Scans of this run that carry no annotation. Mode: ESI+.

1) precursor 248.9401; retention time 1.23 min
87.0301:86 118.9257:54 119.0386:120 130.9376:61 132.9498:71 136.0650:999 137.0462:115 137.0688:54 140.9218:94 177.9157:66 194.9474:52 198.9523:77 199.0673:58 208.9780:58 216.9760:78

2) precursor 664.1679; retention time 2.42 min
177.0339:179 184.0996:159 231.0396:121 259.0994:100 261.1231:187 288.0639:96 293.0976:446 335.0840:75 357.0911:112 359.0958:114 437.1494:999 438.1612:220 439.1494:100 535.1276:105 548.1832:150 566.1979:891 567.1942:271 568.1910:143 572.0002:76 589.1390:108 622.0275:170 664.1693:250

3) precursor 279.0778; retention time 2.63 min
86.0116:337 100.0278:118 120.0843:169 132.0131:183 133.0551:181 146.0617:999 148.0765:455 149.0809:144 156.0478:155 157.0565:161 159.0711:385 160.0736:185 162.0352:141 172.0221:141 173.0311:497 173.0740:135 174.0774:425 175.0868:162 185.0686:172 189.0261:313 190.0341:577 236.9552:182

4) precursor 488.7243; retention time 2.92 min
110.0749:70 120.0846:999 121.0870:185 129.0679:109 140.0840:68 158.0956:71 159.0819:93 169.1018:101 177.1051:210 191.1206:145 205.0988:103 219.1123:131 231.1103:70 255.1446:283 276.1336:382 301.1828:74 326.1768:111 343.2094:377 368.8844:74 428.8388:93 458.2397:183 459.2358:88

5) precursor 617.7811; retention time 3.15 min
169.1124:890 187.1029:651 245.1161:749 255.1439:716 270.8922:760 342.1036:912 434.4149:803 464.0009:705 477.1070:760 481.4256:695 522.8073:705 539.9969:999 545.2211:673 558.0400:727 615.1195:673

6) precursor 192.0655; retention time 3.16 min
84.0868:43 84.9653:61 91.0578:81 92.0638:38 95.0523:54 104.0571:41 107.0546:83 117.0584:63 118.0493:55 118.0694:126 119.0540:55 128.0528:999 129.0552:244 132.0486:114 146.0630:747 147.0693:85 188.9720:84

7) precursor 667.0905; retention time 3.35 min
130.0527:101 143.1196:234 148.0639:150 159.0780:82 171.1154:110 187.0734:164 189.0881:137 215.1051:185 217.0846:150 227.0661:719 228.0684:118 245.0786:312 258.1073:187 286.1373:96 288.1182:132 316.1128:999 341.1506:80 357.1758:92 369.1350:75 387.1486:541 388.1623:111 622.0182:191

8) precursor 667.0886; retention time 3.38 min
143.1201:243 159.0789:135 171.1150:154 187.0716:90 187.1079:73 188.0801:73 189.0874:138 215.1074:73 227.0659:489 245.0786:274 247.1296:68 258.1112:194 286.1008:61 288.1156:346 298.1125:101 316.1138:999 317.1209:94 318.1190:69 357.1755:61 387.1496:560 388.1512:82 622.0227:118

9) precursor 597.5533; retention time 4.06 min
120.0854:202 129.1041:437 130.1100:86 176.1100:92 177.1092:74 199.1086:90 201.1190:77 221.0955:81 221.1284:999 222.1306:173 226.1225:67 226.1583:124 233.0792:91 234.1059:81 249.1238:132 276.1763:67 328.1519:71 331.1593:256 376.1914:75 457.2432:74 459.2571:100 474.2588:89

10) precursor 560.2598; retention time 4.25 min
86.1038:144 129.1054:149 136.0681:69 160.0964:108 181.1118:66 187.1475:121 202.0795:80 223.1388:54 245.0973:57 281.0597:59 285.1303:56 364.1023:54 366.1400:58 371.3323:55 378.1029:61 384.9361:57 387.6644:85 432.2656:61 435.5194:60 497.7118:58 546.5219:64 560.2613:999

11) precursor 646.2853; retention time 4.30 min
119.0482:61 126.0207:72 141.1093:61 159.0905:107 201.1246:63 226.1201:75 239.1180:64 243.1447:62 301.1098:78 333.0638:411 334.0501:205 337.1234:69 355.2660:61 429.0558:61 462.2692:64 481.1609:67 536.2283:82 554.1719:93 554.2425:999 555.2494:260 572.2459:105 573.2751:134

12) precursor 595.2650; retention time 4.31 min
84.0864:42 120.0832:40 173.1282:28 175.0220:26 205.1294:28 213.0902:27 223.1395:39 462.2849:26 464.2592:28 491.5697:26 500.2142:32 504.7159:26 519.2245:26 536.2274:141 546.2568:61 554.2416:999 555.2480:261 556.2462:89 557.2563:29 572.2552:282 573.2540:68 574.2769:27

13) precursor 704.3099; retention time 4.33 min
102.0601:150 120.0866:86 129.1033:523 152.1443:71 155.0884:83 185.1629:71 197.1210:77 209.0993:85 217.1447:112 224.1420:72 245.0847:72 260.1056:114 284.1631:72 370.2106:92 373.1824:89 554.2443:999 555.2433:337 556.2506:179 572.2579:378 573.2534:72 644.0106:203 690.9897:72

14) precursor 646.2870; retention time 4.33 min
110.0745:193 120.0870:79 129.1051:120 139.0892:129 146.0633:74 173.1278:77 198.1065:73 209.0754:72 215.1412:69 226.1225:102 265.1501:71 314.1067:70 355.1553:79 396.0169:75 441.0778:65 444.8852:78 483.4534:71 554.2429:999 555.2480:314 572.2522:287 573.2739:173 643.9990:131

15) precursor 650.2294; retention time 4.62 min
86.0998:68 88.0991:25 120.0808:45 129.1053:41 136.0787:29 187.1475:51 199.1166:26 222.1267:25 244.0910:42 285.1295:24 457.1760:25 536.2354:52 554.2407:999 555.2521:308 556.2382:162 559.2438:38 566.2265:27 572.2564:97 573.2593:60 574.2416:28 597.2742:25 636.0656:26

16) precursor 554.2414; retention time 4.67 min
148.0062:46 337.2482:5 359.2408:5 395.2504:18 413.2614:14 484.2466:33 485.2519:13 500.2233:13 501.2183:11 502.2089:5 502.2617:17 503.2584:5 518.2266:27 519.2318:10 520.2548:10 521.2764:5 536.2339:126 537.2368:41 538.2296:16 538.2800:12 554.2446:999

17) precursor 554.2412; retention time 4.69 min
148.0061:57 337.2481:11 395.2527:14 413.2611:13 414.2678:7 484.2505:13 500.2130:15 502.2534:24 503.2704:7 518.2211:44 519.2213:13 520.2294:8 520.2734:10 536.2349:153 537.2330:35 538.2386:13 539.2297:8 554.2441:999

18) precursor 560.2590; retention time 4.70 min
145.1004:16 159.0950:18 187.1421:18 210.1269:16 283.2042:16 319.2359:17 320.8983:16 337.2455:25 338.2567:19 348.1186:16 505.6701:19 506.2283:30 522.2314:16 524.2380:53 526.2450:17 534.1881:23 554.2451:61 555.2318:33 557.2376:51 558.2150:19 558.2503:43 560.2632:999

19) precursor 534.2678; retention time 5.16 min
201.1275:61 304.1446:59 317.0391:77 397.8458:63 411.2211:130 429.2255:273 430.8798:66 435.2409:54 447.0887:63 447.2403:865 448.2457:240 450.2401:76 463.2733:74 465.2506:999 466.2490:265 467.2664:68 483.2585:366 484.2550:260 493.2455:75 494.2008:54 506.8165:55 511.2471:115

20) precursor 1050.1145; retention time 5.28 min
86.1028:215 102.0619:223 103.0573:154 104.0541:165 120.0836:339 129.0558:137 136.0797:155 175.0831:159 215.1429:146 229.0800:309 242.1463:151 244.0920:999 246.1103:260 319.1950:352 357.1386:618 357.1731:334 458.1852:200 470.2183:426 471.2238:156 571.2660:148 709.3389:180 955.4605:150

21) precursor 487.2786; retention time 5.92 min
86.1026:119 104.1096:206 146.9840:999 164.9949:164 181.0318:60 184.0762:85 184.1729:54 190.9570:49 211.2033:66 240.0967:87 266.9538:52 285.2414:854 299.1995:56 312.9038:49 321.2057:53 338.9834:56 373.9742:58 382.0370:61 382.8107:53 418.9854:50 431.2193:997 446.8569:149

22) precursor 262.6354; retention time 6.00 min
86.1009:81 104.1119:853 112.9959:186 125.0026:351 131.0043:131 136.9352:152 149.0135:155 162.9473:156 167.0239:134 172.9535:134 180.9558:98 184.0742:999 188.9250:109 190.9632:359 198.9663:132 210.9631:81 214.9421:85 216.9795:473 228.9740:215 232.9744:77 256.0076:127 258.0376:92

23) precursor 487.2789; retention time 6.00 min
86.1016:21 104.1113:518 146.9840:60 240.0994:32 285.2419:118 431.2151:999 432.2188:58 450.2319:24 450.2963:125 451.2982:35 457.7430:44 487.2809:126

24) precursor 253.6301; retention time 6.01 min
104.1113:649 112.9935:183 118.9237:71 125.0020:127 131.0059:131 136.9323:194 149.0147:172 154.9445:142 162.9500:100 167.0239:76 172.9540:222 180.9620:69 184.0752:999 190.9644:484 192.9580:76 198.9693:249 210.9649:63 216.9788:566 217.9859:60 228.9784:215 234.9909:76 246.9893:106

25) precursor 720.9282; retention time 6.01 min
104.1109:999 105.1134:91 184.0755:32 431.2203:71 432.2214:36 437.1982:99 438.1953:35 450.2943:61 451.2935:28 468.3060:79 469.3075:26 487.2825:55 490.2898:420 491.2909:101

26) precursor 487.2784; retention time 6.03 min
86.1018:39 104.1112:625 146.9851:71 240.1004:38 285.2416:111 431.2161:999 432.2185:55 450.2966:93 451.3002:26

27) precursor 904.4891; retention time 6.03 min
104.1116:195 431.2152:190 432.2134:23 490.2892:999 491.2898:198 492.2964:52

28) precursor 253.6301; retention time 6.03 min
86.1017:101 104.1118:236 105.1143:84 109.1068:104 112.9958:211 118.9246:90 119.0892:69 125.0041:200 131.0021:81 136.9353:215 154.9408:77 162.9481:198 163.0208:68 167.0240:82 172.9527:171 180.9593:116 184.0742:999 190.9632:151 192.9546:94 198.9649:242 216.9781:482 228.9774:239

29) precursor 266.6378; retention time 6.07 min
86.1009:177 104.1110:305 112.9939:85 125.0026:405 131.0058:57 136.9337:123 149.0126:52 154.9435:100 162.9475:113 172.9510:81 180.9607:70 181.0266:233 184.0740:999 185.0769:62 190.9639:276 192.9622:50 198.9700:168 208.9770:113 210.9676:52 216.9790:325 228.9772:113 240.0974:216

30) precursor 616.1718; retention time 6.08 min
104.1125:150 165.0921:59 170.0923:63 188.0942:152 208.1031:67 251.0731:64 301.0011:61 305.9759:87 306.9856:63 311.2515:161 432.0046:59 437.1844:90 457.2332:69 476.2402:59 479.9799:100 517.2972:65 555.1653:70 557.1605:221 558.1597:150 559.1338:64 614.1699:183 616.1780:999

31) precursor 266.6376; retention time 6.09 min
86.1021:153 98.9902:83 104.1112:258 125.0025:639 134.9947:47 136.9339:145 149.0143:124 154.9448:72 162.9485:146 180.9610:93 181.0262:194 184.0737:999 190.9651:206 192.9585:63 198.9706:100 216.9785:477 217.9863:49 228.9783:63 240.1012:125 241.1031:52 246.1113:47 246.9921:72

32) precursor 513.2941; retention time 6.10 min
86.1034:58 104.1112:552 121.1049:37 125.1341:27 146.9840:912 149.1358:31 164.9931:71 181.0276:27 184.0743:853 185.0795:58 219.2130:46 237.2325:35 240.0974:88 258.1095:30 311.2569:586 333.2426:30 455.2167:35 457.2321:999 458.2321:43 476.2357:26 494.3166:49 495.3226:40

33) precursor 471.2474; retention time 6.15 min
104.1116:82 120.9695:26 146.0000:31 184.0749:244 185.0796:29 195.0045:41 228.9783:24 311.2564:206 312.2604:26 351.2479:31 413.2047:129 429.1676:43 431.2144:999 432.2180:55 447.1792:359 448.1800:76 465.1911:48 468.3050:54 469.3072:21

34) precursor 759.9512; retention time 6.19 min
86.1019:25 104.1113:853 105.1124:68 184.0756:59 457.2332:173 458.2354:59 494.3239:192 504.3012:25 513.3044:41 513.8013:46 516.3043:999 517.3052:253 518.3066:48 759.9554:86

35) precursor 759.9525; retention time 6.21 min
86.1017:84 104.1106:762 105.1112:66 184.0750:127 193.0868:42 311.2597:37 343.1891:44 457.2323:116 476.3223:47 482.3267:43 494.3130:245 495.3251:75 504.9049:37 508.3324:41 516.3037:999 517.3124:340 518.3229:54 590.3303:39 609.1691:63 622.0468:36 677.0979:40

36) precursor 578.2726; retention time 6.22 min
86.1023:68 104.1113:999 180.9618:53 184.0705:160 216.9783:292 254.9890:77 273.0040:99 293.1767:50 311.1816:106 312.2019:54 329.1980:136 417.1669:179 418.1650:48 435.1843:97 447.1810:299 474.2094:50 475.8934:51 476.2447:328 477.2466:103 516.3008:53 532.2694:128 578.2733:79

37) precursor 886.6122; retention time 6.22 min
87.1049:25 104.1112:371 123.1195:29 184.0731:225 203.1239:33 223.0194:23 242.1370:31 243.1442:28 279.1938:26 291.1331:39 311.2398:31 416.2980:26 457.2363:75 476.3205:75 494.3216:999 495.2707:51 495.3252:324 496.3303:39 516.3022:109 517.3076:50 640.2815:26

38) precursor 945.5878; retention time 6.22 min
103.0583:22 104.1109:105 184.0748:88 214.1586:24 445.2307:26 456.1742:21 476.3084:47 477.3076:21 494.3220:999 495.3250:309 496.3378:44 497.3346:29 516.3030:180 517.2863:28 747.6254:22 943.9944:33

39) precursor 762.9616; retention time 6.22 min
87.1071:42 104.1101:903 105.1118:74 121.0889:45 181.0302:34 184.0804:126 185.0800:53 248.9678:38 431.2104:42 438.1807:44 457.2466:111 494.3244:126 495.3317:59 508.3391:62 514.2950:43 516.3026:999 517.3088:192 518.3091:106 760.4452:87 761.4515:47

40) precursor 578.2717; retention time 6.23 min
86.1003:113 104.1111:999 105.1151:50 184.0737:110 198.9699:92 216.9782:158 217.9878:49 231.1827:40 258.0380:59 273.0033:55 311.1942:90 311.2584:44 314.0684:97 329.2093:69 417.1672:119 435.1773:164 447.1797:106 476.2458:129 476.3055:41 477.2457:66 532.2706:190 533.2856:48

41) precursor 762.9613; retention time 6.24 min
104.1102:499 174.0217:29 184.0725:99 284.1979:32 303.1377:29 311.2562:23 457.2322:180 458.2469:34 477.3260:48 482.3356:29 494.3205:105 495.3351:53 508.3428:29 516.1802:26 516.2332:27 516.3040:999 517.3058:223 517.4095:25 518.3099:87 760.5835:31

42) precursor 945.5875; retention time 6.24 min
104.1118:285 184.0730:100 299.2617:29 312.2657:35 450.3103:31 457.2354:85 476.3036:25 494.3231:999 495.3228:229 496.3403:53 516.2474:35 516.3063:262 517.3068:100 540.3002:26 560.3359:26 800.7653:37 816.0641:26 837.2544:25 943.9989:95

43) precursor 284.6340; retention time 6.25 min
104.1112:541 112.9937:108 121.1067:78 125.0032:157 131.0062:69 135.9296:58 136.9325:46 149.0140:206 162.9469:76 163.0188:113 167.0229:124 172.9566:89 181.0258:56 184.0744:999 190.9628:193 198.9659:82 210.9678:80 216.9786:431 226.0205:50 228.9800:314 246.9911:71 263.9072:53

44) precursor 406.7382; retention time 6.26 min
104.1097:253 169.0443:79 184.0743:999 216.9816:131 228.9771:230 230.1230:63 236.9903:92 240.0983:310 244.0265:151 246.9926:86 267.1487:102 273.0051:114 296.0626:72 301.1463:183 311.1869:153 314.0684:202 319.1575:801 320.1622:106 329.1948:75 337.1679:818 338.1726:176 347.1736:67

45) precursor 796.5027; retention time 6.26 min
104.1108:415 105.1165:32 146.9832:21 457.2299:521 458.2278:74 459.2366:21 516.3011:999 517.3072:290 518.3139:66 519.3055:25

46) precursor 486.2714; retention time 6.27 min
83.0915:54 104.1115:256 105.1128:83 144.9555:41 149.1390:40 179.1080:35 184.0746:999 185.0797:277 186.0795:86 190.9558:34 255.1307:32 311.2532:138 312.2511:53 431.2145:77 435.1855:42 447.1674:38 453.1992:37 465.1937:30 465.3186:98 476.3064:72 483.3276:144 484.3259:130

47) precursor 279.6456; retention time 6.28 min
86.1003:59 104.1106:247 112.9931:144 118.9260:44 125.0034:250 131.0054:69 147.0000:34 149.0134:84 162.9496:62 163.0174:49 172.9514:62 180.9554:48 181.0256:98 184.0733:999 185.0777:45 190.9616:153 192.9583:36 198.9698:75 210.9688:64 216.9785:187 228.9791:102 240.0975:155

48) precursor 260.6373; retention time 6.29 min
91.0554:77 93.0768:75 104.1118:541 112.9954:110 125.0028:215 131.0027:106 133.1031:89 136.9320:191 149.0143:137 154.9451:144 162.9474:109 163.0158:153 172.9547:153 180.9601:196 184.0746:999 185.0803:109 190.9630:389 192.9613:75 198.9689:305 210.9669:91 216.9786:737 228.9786:264

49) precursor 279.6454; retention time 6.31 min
86.1019:127 104.1112:534 112.9947:175 125.0027:345 131.0062:77 136.9329:72 149.0152:89 166.0625:76 167.0244:62 172.9515:45 180.9554:90 181.0277:201 184.0739:999 185.0787:59 190.9641:178 198.9706:79 216.9777:398 217.9842:48 228.9775:182 240.0941:116 244.0259:52 258.0439:45

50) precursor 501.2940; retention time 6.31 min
86.1025:45 104.1111:630 105.1145:28 146.9841:109 184.0745:45 240.0994:29 299.2545:129 361.2730:72 362.2768:34 401.2027:21 443.2555:34 445.2304:999 446.2355:74 457.2334:31 464.3131:58

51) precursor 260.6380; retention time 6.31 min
104.1111:415 112.9955:129 125.0044:204 131.0042:83 133.1019:156 149.0154:132 154.9416:145 162.9474:92 167.0234:97 172.9513:107 180.9587:146 184.0732:999 186.0787:115 190.9643:599 198.9681:202 216.9788:547 217.9819:86 228.9762:243 229.9843:85 246.9882:75 254.9525:144 254.9995:76

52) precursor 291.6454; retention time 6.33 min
86.1012:92 104.1119:203 105.0749:103 112.9947:176 125.0032:322 131.0009:91 149.0154:146 155.0419:85 161.1320:97 162.9491:109 172.9575:107 180.9534:84 181.0258:242 184.0746:999 185.0760:130 190.9594:183 198.9706:214 216.9776:361 228.9783:236 240.1085:167 241.1039:111 254.9972:114

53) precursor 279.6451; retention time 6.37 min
86.1016:69 104.1115:417 112.9947:176 125.0033:219 131.0041:129 136.9341:62 149.0142:166 154.9436:102 162.9472:56 163.0180:51 167.0256:73 172.9547:113 180.9583:116 184.0743:999 190.9632:248 192.9602:73 198.9680:152 210.9674:63 216.9795:294 228.9781:187 244.0247:56 246.9890:52

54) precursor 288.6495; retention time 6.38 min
102.0960:138 104.1099:412 125.0046:249 146.9781:125 151.9962:119 167.0379:113 181.0211:157 184.0733:999 185.0799:121 188.9262:124 190.9655:204 196.9307:111 214.9407:436 222.9486:110 228.9788:135 232.9518:180 237.9940:206 240.0974:278 252.9467:130 256.0021:955 258.0171:205 274.0120:248

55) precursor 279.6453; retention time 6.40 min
86.1019:82 104.1111:458 112.9946:154 125.0032:179 131.0045:120 136.9346:58 149.0142:161 154.9430:55 162.9485:61 163.0166:68 167.0242:68 172.9522:102 180.9597:87 184.0744:999 185.0767:51 190.9644:230 192.9583:51 198.9696:133 216.9789:298 228.9783:147 240.0986:48 246.9864:65

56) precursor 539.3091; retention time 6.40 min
104.1110:618 105.1142:24 146.9843:63 184.0739:58 240.0980:25 337.2732:58 473.1998:36 483.2462:999 484.2490:92 502.3257:61 539.3120:37

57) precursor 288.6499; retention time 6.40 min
95.0913:109 104.1114:300 125.0000:205 131.0064:72 149.0153:106 162.9470:128 163.0213:80 165.0299:68 172.9536:62 181.0282:70 184.0753:999 189.0057:85 190.9637:109 214.9430:230 216.9790:179 228.9798:152 240.0981:189 244.0240:64 246.9893:114 252.9602:106 256.0029:357 274.0113:102

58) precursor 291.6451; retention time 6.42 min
86.1016:63 87.1035:51 91.0580:55 104.1108:378 105.0768:66 125.0033:102 131.0056:98 149.0146:69 163.0182:62 172.9502:116 184.0731:999 185.0796:70 190.9616:184 192.9554:82 198.9671:112 208.9777:69 216.9805:265 228.9776:429 240.0298:60 244.0184:58 253.0995:59 257.0072:54

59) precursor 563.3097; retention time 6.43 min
86.0989:57 104.1111:999 105.1154:59 146.9868:56 184.0727:203 230.9562:43 283.1552:41 313.2731:93 342.9649:37 473.1216:37 473.1973:124 497.1676:37 499.1768:39 507.2491:893 508.2497:130 516.2419:58 520.3398:80 521.3487:51 524.1035:41 526.2681:45 532.2451:37 563.3146:38

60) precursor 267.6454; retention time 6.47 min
86.1038:95 98.9878:50 104.1117:166 125.0028:312 136.9317:87 149.0140:79 154.9469:80 162.9485:40 172.9530:135 180.9613:69 181.0258:105 184.0744:999 185.0788:62 190.9644:327 198.9686:117 210.9699:35 216.9789:307 217.9852:39 228.9780:50 231.9685:45 240.0996:192 258.0414:49

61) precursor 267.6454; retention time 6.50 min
86.1028:107 98.9878:85 104.1113:122 118.9216:57 125.0031:396 131.0041:58 136.9339:82 149.0156:46 154.9428:50 162.9472:69 172.9540:121 181.0268:104 184.0747:999 190.9631:233 198.9706:170 216.9782:349 217.9865:60 228.9792:82 231.9687:49 234.9911:44 240.1019:194 258.0417:56

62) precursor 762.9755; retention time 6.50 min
86.0998:27 104.1115:177 146.9834:38 184.0748:281 186.0782:23 313.2730:50 459.2458:176 460.2604:38 496.3395:215 497.3505:51 508.3402:33 510.3700:26 515.3105:66 515.8090:33 516.3113:39 518.3177:999 519.3238:230 520.3342:86 530.3280:30 542.3211:75 762.9716:48

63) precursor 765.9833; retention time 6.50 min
104.1111:172 184.0748:331 185.0796:38 198.0886:22 313.2664:30 459.2495:142 460.2487:56 482.3250:28 484.2815:25 485.2779:54 496.3362:194 497.3336:29 508.3256:21 515.3192:24 518.3193:999 519.3210:269 520.3207:60 521.3226:23 542.3162:90 568.3243:24 763.4789:48 763.9753:25

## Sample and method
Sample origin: Mus musculus
Instrument: maXis 4G
Treatment: PLT bile acid gavage
Extract: methanol-water (7:3)
Material: colon
Dataset: Bile acids gavage experiment
Repository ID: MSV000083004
